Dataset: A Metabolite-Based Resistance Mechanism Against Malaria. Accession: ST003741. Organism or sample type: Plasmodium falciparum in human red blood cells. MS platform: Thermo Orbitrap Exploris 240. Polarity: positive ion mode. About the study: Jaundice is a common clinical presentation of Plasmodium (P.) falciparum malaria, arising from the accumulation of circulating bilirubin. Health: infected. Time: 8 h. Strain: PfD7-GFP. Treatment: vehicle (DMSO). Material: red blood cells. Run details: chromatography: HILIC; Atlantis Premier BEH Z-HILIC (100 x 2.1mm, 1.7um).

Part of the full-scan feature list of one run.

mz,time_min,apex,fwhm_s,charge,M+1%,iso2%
188.1277,1.41,2.0e5,5,-,-,-
315.1333,1.41,1.5e5,4,-,-,-
214.2525,1.41,9.9e4,11,-,-,-
242.1019,1.41,9.5e4,4,-,-,-
277.1042,1.42,1.2e5,4,-,-,-
182.1899,1.42,9.7e4,8,-,-,-
261.1303,1.42,8.7e4,4,-,-,-
328.2129,1.42,5.7e4,5,-,-,-
60.0442,1.44,3.9e5,14,-,-,-
76.0391,1.44,2.5e5,5,-,-,-
177.1118,1.44,8.3e4,6,-,-,-
254.1593,1.44,6.5e4,6,-,-,-
217.1042,1.45,3.3e5,5,-,-,-
212.1488,1.45,3.2e5,5,-,-,-
233.0782,1.45,2.6e5,5,-,-,-
284.1869,1.45,2.5e5,5,-,-,-
697.2105,1.45,1.4e5,6,1,51,-
133.0856,1.45,9.9e4,5,-,-,-
651.1437,1.47,2.5e5,7,-,-,-
452.3936,1.47,1.2e5,34,1,29,-
614.4820,1.47,7.5e4,41,-,-,-
784.0875,1.47,6.6e4,5,1,73,-
223.9431,1.47,6.0e4,7,-,-,-
674.1338,1.49,8.0e4,6,-,-,-
819.2903,1.50,3.6e5,5,1,50,-
77.1325,1.50,3.5e5,5,-,-,-
424.3625,1.50,1.4e5,233,-,-,-
705.2425,1.50,1.1e5,5,-,-,-
81.0252,1.50,9.2e4,17,-,-,-
735.2691,1.50,8.3e4,10,1,42,-
186.2212,1.52,4.4e5,9,1,11,-
661.2330,1.52,3.5e5,7,-,-,-
669.1781,1.52,3.1e5,11,1,52,31
779.1323,1.52,1.9e5,6,-,-,-
496.4197,1.52,1.0e5,47,-,-,-
512.4146,1.52,9.4e4,226,-,-,-
698.1417,1.52,9.2e4,7,-,-,-
556.4409,1.52,7.6e4,42,-,-,-
326.3774,1.52,7.6e4,28,-,-,-
660.1662,1.52,6.4e4,3,-,-,-
758.2197,1.52,6.1e4,18,-,-,-
76.0391,1.53,4.1e5,10,-,-,-
661.1735,1.53,2.6e5,5,1,41,-
68.2426,1.53,2.1e5,6,-,-,-
698.0898,1.53,2.0e5,8,1,46,-
706.2183,1.53,2.0e5,18,1,50,-
68.6873,1.53,1.9e5,6,-,-,-
450.3205,1.53,1.9e5,6,-,-,-
803.2956,1.53,1.9e5,5,1,60,-
154.0451,1.53,1.8e5,12,-,-,-
617.2046,1.53,1.7e5,22,-,-,-
675.2115,1.53,1.7e5,8,1,61,-
432.2794,1.53,1.7e5,17,-,-,-
394.3523,1.53,1.5e5,145,-,-,-
720.2338,1.53,1.4e5,12,-,-,-
476.3056,1.53,1.3e5,18,-,-,-
655.2067,1.53,1.2e5,20,1,48,-
364.3414,1.53,1.1e5,41,1,34,-
341.2427,1.53,9.9e4,14,-,-,-
570.4563,1.53,8.9e4,127,-,-,-
154.0434,1.53,7.2e4,14,-,-,-
154.2957,1.53,7.0e4,6,-,-,-
600.4661,1.53,7.0e4,18,-,-,-
73.0229,1.53,7.0e4,6,-,-,-
540.4461,1.53,6.7e4,58,-,-,-
201.1381,1.55,4.5e5,3,-,-,-
151.0962,1.55,4.4e5,4,-,-,-
301.1176,1.55,4.0e5,3,-,-,-
363.1178,1.55,3.0e5,5,-,-,-
697.1884,1.55,2.8e5,5,1,21,-
200.0913,1.55,2.5e5,5,-,-,-
77.2441,1.55,2.3e5,6,-,-,-
379.1491,1.55,2.0e5,5,-,-,-
331.1281,1.55,1.7e5,4,-,-,-
168.1226,1.55,1.7e5,5,-,-,-
301.9569,1.55,1.4e5,3,-,-,-
815.2591,1.55,1.2e5,3,-,-,-
407.1439,1.55,1.1e5,5,-,-,-
189.0519,1.55,9.8e4,5,-,-,-
316.2112,1.55,9.0e4,5,-,-,-
644.4915,1.55,6.1e4,9,-,-,-
63.9975,1.56,5.4e5,4,-,-,-
524.3701,1.56,5.0e5,3,-,-,-
482.3593,1.56,2.8e5,3,-,-,-
120.0474,1.56,2.7e5,4,-,-,-
260.1851,1.56,2.3e5,4,-,-,-
452.3126,1.56,2.2e5,3,-,-,-
467.3317,1.56,2.0e5,3,-,-,-
139.1227,1.56,2.0e5,5,-,-,-
468.3437,1.56,1.9e5,3,-,-,-
522.3544,1.56,1.8e5,3,-,-,-
159.0306,1.56,1.8e5,4,-,-,-
454.3281,1.56,1.5e5,3,-,-,-
481.3469,1.56,1.4e5,3,-,-,-
125.1070,1.56,1.2e5,4,-,-,-
288.2528,1.56,8.8e4,10,-,-,-
170.0808,1.56,8.5e4,4,-,-,-
231.1699,1.56,7.7e4,8,-,-,-
354.3109,1.56,6.5e4,7,-,-,-
664.1596,1.56,6.5e4,15,-,-,-
584.4717,1.58,6.0e4,15,-,-,-
172.1329,1.59,3.0e5,38,-,-,-
616.2180,1.59,2.0e5,26,-,-,-
682.1675,1.59,1.2e5,13,-,-,-
94.0318,1.59,1.0e5,11,-,-,-
661.2160,1.59,6.4e4,13,-,-,-
184.1692,1.61,1.6e5,4,-,-,-
146.1173,1.62,1.9e5,4,-,-,-
319.1216,1.62,7.4e4,5,-,-,-
616.1234,1.62,6.3e4,26,-,-,-
139.0498,1.64,2.6e5,3,-,-,-
146.1536,1.64,1.6e5,5,-,-,-
686.1683,1.64,1.4e5,22,-,-,-
144.0652,1.64,6.5e4,6,-,-,-
76.0391,1.65,2.9e5,6,-,-,-
184.9851,1.65,2.4e5,17,-,-,-
194.1171,1.65,2.2e5,7,-,-,-
674.1340,1.65,1.2e5,18,1,52,52
83.0601,1.67,3.0e5,26,-,-,-
217.1542,1.67,2.2e5,5,1,18,-
121.0394,1.67,9.5e4,6,-,-,-
334.2217,1.67,7.4e4,6,-,-,-
183.0759,1.67,7.4e4,5,-,-,-
706.1440,1.67,6.3e4,47,1,44,-
302.2068,1.68,1.8e5,6,-,-,-
223.1073,1.68,1.2e5,4,-,-,-
188.1641,1.68,7.4e4,6,-,-,-
195.1223,1.70,4.0e5,4,-,-,-
163.0420,1.72,5.3e5,5,1,6,-
651.1440,1.72,3.3e5,17,1,38,-
835.2853,1.72,1.8e5,8,1,63,-
321.0622,1.72,1.6e5,6,-,-,-
84.0805,1.72,1.5e5,28,-,-,-
337.0361,1.72,1.3e5,5,-,-,-
344.1380,1.72,9.0e4,6,-,-,-
343.1177,1.72,8.6e4,5,-,-,-
145.0315,1.72,7.3e4,5,-,-,-
690.1084,1.73,1.0e5,52,-,-,-
616.2085,1.76,2.3e5,6,-,-,-
88.0754,1.76,1.9e5,18,-,-,-
102.1275,1.78,3.1e5,54,1,8,-
466.3155,1.78,7.9e4,10,-,-,-
88.1118,1.78,6.4e4,9,-,-,-
358.2065,1.79,7.1e4,17,-,-,-
111.0914,1.81,3.3e5,32,-,-,-
184.9852,1.81,2.6e5,12,-,-,-
203.1386,1.81,1.9e5,6,-,-,-
784.2366,1.82,4.7e5,15,-,-,-
195.1223,1.82,4.1e5,8,-,-,-
168.0603,1.82,1.1e5,13,-,-,-
118.1224,1.82,9.5e4,9,-,-,-
168.0608,1.84,1.3e5,13,-,-,-
200.0914,1.84,8.1e4,8,-,-,-
781.2380,1.85,6.8e4,12,1,60,-
212.0721,1.87,2.2e5,16,-,-,-
190.0471,1.87,9.6e4,13,-,-,-
81.0168,1.88,4.8e5,18,-,-,-
169.0623,1.88,7.8e4,15,-,-,-
785.2397,1.91,1.3e5,16,-,-,-
184.0964,1.91,9.7e4,18,-,-,-
170.0719,1.91,5.9e4,6,-,-,-
314.1804,1.93,1.1e5,14,-,-,-
162.0572,1.96,8.5e4,11,-,-,-
258.1695,1.98,1.3e5,10,1,20,-
266.1382,1.99,1.4e5,13,-,-,-
159.0471,1.99,9.5e4,12,-,-,-
791.2420,1.99,9.1e4,10,1,53,-
795.2491,1.99,8.6e4,10,1,61,-
653.1395,2.04,9.4e4,37,-,-,-
184.9852,2.05,2.4e5,25,-,-,-
160.1077,2.05,9.3e4,7,-,-,-
302.1956,2.09,4.1e5,11,1,17,-
88.0754,2.09,1.9e5,9,-,-,-
97.0758,2.12,2.3e5,16,-,-,-
244.1539,2.12,1.4e5,14,-,-,-
353.0471,2.12,1.2e5,10,1,26,-
267.1449,2.12,8.4e4,11,-,-,-
697.2095,2.12,6.9e4,48,-,-,-
122.0962,2.13,1.1e5,233,-,-,-
135.1028,2.13,6.1e4,12,-,-,-
130.0860,2.15,2.1e5,11,-,-,-
692.1839,2.15,1.0e5,7,1,46,-
275.1097,2.16,5.8e4,18,-,-,-
298.1854,2.19,7.6e4,27,-,-,-
152.0703,2.21,2.2e5,6,-,-,-
88.0755,2.22,2.0e5,87,-,-,-
130.1588,2.24,2.4e5,33,-,-,-
246.0968,2.24,5.9e4,11,-,-,-
172.1329,2.25,2.4e5,14,-,-,-
348.1071,2.25,8.2e4,11,-,-,-
120.0653,2.25,5.8e4,13,-,-,-
347.1232,2.27,2.2e5,11,1,19,-
331.1606,2.32,1.2e5,14,1,16,-
194.1172,2.33,2.0e5,43,-,-,-
377.1449,2.35,1.7e5,13,-,-,-
139.0498,2.36,1.2e5,30,-,-,-
111.0914,2.39,2.6e5,19,-,-,-
83.0601,2.44,2.6e5,21,-,-,-
182.1032,2.47,2.6e5,4,-,-,-
200.0848,2.47,1.3e5,10,-,-,-
99.0914,2.47,6.6e4,14,-,-,-
181.0828,2.49,1.7e5,4,-,-,-
172.1329,2.50,2.9e5,12,-,-,-
190.0893,2.50,1.6e5,19,1,11,-
268.1036,2.50,1.6e5,24,1,17,-
616.2063,2.50,1.3e5,30,-,-,-
208.1328,2.50,6.3e4,18,-,-,-
182.1032,2.52,4.2e5,4,-,-,-
728.1887,2.52,2.9e5,7,1,48,11
260.1600,2.52,6.8e4,12,-,-,-
744.1630,2.53,7.5e4,8,1,55,-
119.1257,2.55,2.1e5,16,-,-,-
181.0093,2.55,7.7e4,16,-,-,-
137.0419,2.56,2.8e5,8,-,-,-
137.0416,2.56,2.3e5,6,-,-,-
680.4786,2.56,1.5e5,46,-,-,-
663.4519,2.56,7.7e4,44,1,61,-
254.1594,2.56,6.6e4,19,-,-,-
338.1703,2.58,6.0e4,10,-,-,-
170.0808,2.59,4.9e5,9,-,-,-
137.0497,2.59,2.6e5,7,-,-,-
176.0047,2.59,1.6e5,15,-,-,-
311.0396,2.59,8.8e4,14,-,-,-
137.0385,2.61,8.3e4,7,-,-,-
137.0522,2.61,7.3e4,9,-,-,-
182.0862,2.61,6.5e4,16,-,-,-
420.3311,2.62,6.3e4,112,-,-,-
111.0914,2.64,2.6e5,8,-,-,-
195.0985,2.64,2.0e5,13,-,-,-
176.9994,2.64,1.8e5,17,-,-,-
209.1016,2.64,8.2e4,22,-,-,-
750.2186,2.65,9.0e4,14,-,-,-
258.9525,2.67,1.5e5,14,-,-,-
375.0087,2.67,6.5e4,13,-,-,-
277.1042,2.67,5.8e4,23,-,-,-
83.0601,2.68,2.7e5,53,-,-,-
307.1218,2.68,1.6e5,18,-,-,-
681.4819,2.68,6.8e4,43,-,-,-
251.1386,2.68,6.1e4,16,-,-,-
274.0810,2.68,5.8e4,14,-,-,-
137.0489,2.70,2.8e5,14,1,14,15
274.9265,2.70,8.9e4,15,-,-,-
194.1172,2.72,1.6e5,27,-,-,-
137.0509,2.72,8.5e4,16,-,-,-
124.0391,2.73,1.8e5,23,-,-,-
158.1536,2.73,1.1e5,18,-,-,-
118.0608,2.73,8.2e4,15,-,-,-
276.1007,2.75,2.4e5,18,-,-,-
94.0649,2.75,1.4e5,14,-,-,-
226.1005,2.75,1.3e5,18,-,-,-
234.1504,2.75,1.1e5,12,-,-,-
337.1323,2.76,1.7e5,15,1,23,-
111.0914,2.78,2.6e5,22,-,-,-
232.1347,2.78,9.6e4,12,-,-,-
130.1588,2.79,2.3e5,18,-,-,-
166.0720,2.79,7.3e4,15,-,-,-
335.1421,2.82,1.4e5,8,-,-,-
338.1781,2.82,9.1e4,7,-,-,-
435.1750,2.82,5.7e4,7,-,-,-
335.1662,2.84,3.3e5,7,1,13,24
308.1313,2.84,2.2e5,7,1,13,-
436.1953,2.84,1.3e5,7,1,20,-
334.1458,2.84,8.0e4,7,-,-,-
435.1990,2.84,7.7e4,7,-,-,-
329.0606,2.84,7.1e4,8,-,-,-
434.1792,2.84,6.7e4,8,-,-,-
68.4644,2.85,4.6e5,32,-,-,-
307.1349,2.85,1.2e5,7,-,-,-
616.2081,2.87,9.8e4,31,1,35,-
184.9852,2.90,2.6e5,42,1,7,-
669.1784,2.90,7.0e4,21,-,-,-
298.2735,2.90,6.1e4,60,-,-,-
76.0391,2.92,2.5e5,19,-,-,-
653.1398,2.92,2.0e5,18,1,39,-
172.1329,2.95,3.0e5,31,-,-,-
228.1954,2.96,2.9e5,126,-,-,-
200.0848,2.96,1.7e5,13,1,11,-
167.0924,2.96,1.4e5,23,-,-,-
195.1223,2.98,4.6e5,97,-,-,-
203.1831,2.98,1.5e5,19,-,-,-
247.1342,2.98,8.2e4,8,-,-,-
396.2233,2.98,8.2e4,19,-,-,-
244.1903,3.01,6.5e4,90,-,-,-
61.0476,3.02,1.6e5,29,-,-,-
697.2096,3.02,6.7e4,34,-,-,-
248.1411,3.06,1.0e5,15,-,-,-
104.0704,3.07,8.8e4,26,-,-,-
285.0994,3.07,6.7e4,15,-,-,-
276.1800,3.09,1.4e5,21,1,15,-
184.9852,3.12,2.8e5,28,-,-,-
61.0476,3.12,1.6e5,7,-,-,-
189.0736,3.12,1.6e5,16,-,-,-
684.1628,3.12,1.5e5,54,1,42,12
700.1367,3.12,8.8e4,39,1,38,-
862.3116,3.12,8.7e4,15,1,56,-
305.1966,3.12,8.5e4,15,-,-,-
660.2128,3.12,6.1e4,33,1,47,-
245.1280,3.12,5.9e4,18,-,-,-
171.1489,3.13,3.0e5,40,-,-,-
194.1172,3.13,1.9e5,10,-,-,-
269.1255,3.13,9.8e4,15,-,-,-
201.1383,3.16,5.8e4,18,-,-,-
707.2386,3.21,9.4e4,36,1,48,-
706.2183,3.21,7.8e4,30,1,40,-
114.0659,3.22,5.5e5,23,-,-,-
375.3210,3.26,1.3e5,44,-,-,-
130.1588,3.30,2.3e5,41,-,-,-
84.0805,3.32,1.6e5,175,-,-,-
194.1172,3.33,1.8e5,18,-,-,-
60.0806,3.39,2.1e5,16,-,-,-
708.5101,3.45,1.0e5,48,-,-,-
190.1071,3.50,4.1e5,22,1,11,-
194.1172,3.53,1.2e5,10,-,-,-
104.0917,3.56,1.0e5,12,-,-,-
104.1132,3.56,6.5e4,6,-,-,-
83.0602,3.58,2.3e5,24,-,-,-
231.1699,3.58,2.3e5,27,1,17,-
76.0391,3.61,2.2e5,13,-,-,-
147.1173,3.69,2.0e5,26,-,-,-
207.2063,3.70,7.1e4,13,-,-,-
276.1007,3.75,7.1e4,22,-,-,-
195.1223,3.76,2.9e5,5,-,-,-
104.0930,3.76,1.1e5,6,-,-,-
104.0946,3.76,8.1e4,11,-,-,-
104.1159,3.76,7.1e4,11,-,-,-
160.1328,3.78,7.0e4,6,-,-,-
130.0972,3.82,7.9e4,24,-,-,-
184.9852,3.85,2.7e5,26,-,-,-
194.1172,3.85,1.4e5,12,-,-,-
83.0602,3.89,2.4e5,8,1,8,-
214.1434,3.90,9.4e4,19,1,18,-
76.0391,3.92,2.3e5,62,-,-,-
160.1274,3.93,7.2e4,11,-,-,-
68.4644,3.98,9.4e4,22,-,-,-
160.1363,3.99,1.4e5,26,-,-,-
83.0602,4.01,2.5e5,52,-,-,-
162.1371,4.01,9.1e4,25,-,-,-
160.1284,4.02,1.2e5,7,-,-,-
61.0476,4.04,1.6e5,54,-,-,-
101.0595,4.06,2.9e5,30,1,8,-
160.1285,4.09,1.3e5,17,-,-,-
160.1383,4.09,8.2e4,13,-,-,-
291.0695,4.13,8.8e4,20,-,-,-
186.1485,4.18,2.1e5,50,1,13,-
287.1538,4.18,8.5e4,50,-,-,-
76.0755,4.21,4.8e5,21,1,3,-
137.0455,4.21,3.3e5,23,1,6,-
375.3210,4.21,2.6e5,14,1,21,-
269.0876,4.21,2.1e5,20,1,12,-
651.1443,4.21,2.1e5,13,1,41,28
388.3163,4.21,6.6e4,31,1,27,-
195.1223,4.23,4.5e5,71,-,-,-
374.3007,4.23,2.4e5,16,1,23,-
201.9753,4.23,1.4e5,13,-,-,-
112.0503,4.23,9.3e4,20,-,-,-
307.0434,4.23,7.5e4,20,-,-,-
273.1382,4.24,1.6e5,45,-,-,-
393.3383,4.24,1.2e5,19,-,-,-
111.0914,4.27,2.9e5,101,-,-,-
102.1275,4.27,1.8e5,51,-,-,-
259.1225,4.27,7.8e4,25,-,-,-
194.1172,4.29,1.9e5,31,-,-,-
134.0809,4.35,8.7e4,21,-,-,-
166.0859,4.37,3.4e5,7,-,-,-
160.1293,4.37,7.1e4,6,-,-,-
194.1172,4.44,1.9e5,16,-,-,-
171.1488,4.55,2.8e5,61,-,-,-
707.4896,4.55,8.4e4,69,-,-,-
88.0755,4.58,1.7e5,135,-,-,-
260.1235,4.60,6.2e4,17,-,-,-
365.1271,4.61,8.5e4,43,-,-,-
456.2445,4.61,7.2e4,23,-,-,-
111.0550,4.61,5.9e4,56,-,-,-
173.1092,4.63,8.8e4,5,-,-,-
139.1188,4.64,1.9e5,8,-,-,-
660.2128,4.64,7.6e4,18,1,37,-
68.4644,4.67,9.2e4,39,-,-,-
382.1788,4.67,8.1e4,14,1,28,-
246.0903,4.69,3.4e5,18,-,-,-
174.0382,4.72,2.6e5,4,-,-,-
184.1441,4.72,6.2e4,65,-,-,-
192.1227,4.74,2.8e5,19,-,-,-
166.0804,4.74,1.4e5,18,-,-,-
268.0110,4.74,7.2e4,21,-,-,-
194.1172,4.77,1.4e5,15,-,-,-
787.2742,4.78,2.0e5,20,1,53,-
123.0550,4.78,1.9e5,204,-,-,-
782.2573,4.80,4.1e5,20,-,-,-
281.1491,4.81,6.7e4,12,-,-,-
367.1428,4.81,5.8e4,18,-,-,-
495.3419,4.83,1.3e5,20,-,-,-
166.0823,4.84,1.6e5,9,-,-,-
155.0796,4.84,7.8e4,16,-,-,-
166.0919,4.86,1.2e5,18,-,-,-
172.1018,4.86,8.2e4,12,-,-,-
166.0779,4.86,7.0e4,8,-,-,-
171.1027,4.87,5.2e5,17,-,-,-
149.0594,4.87,2.8e5,11,1,11,-
166.0812,4.87,2.6e5,10,-,-,-
196.0938,4.87,2.2e5,15,-,-,-
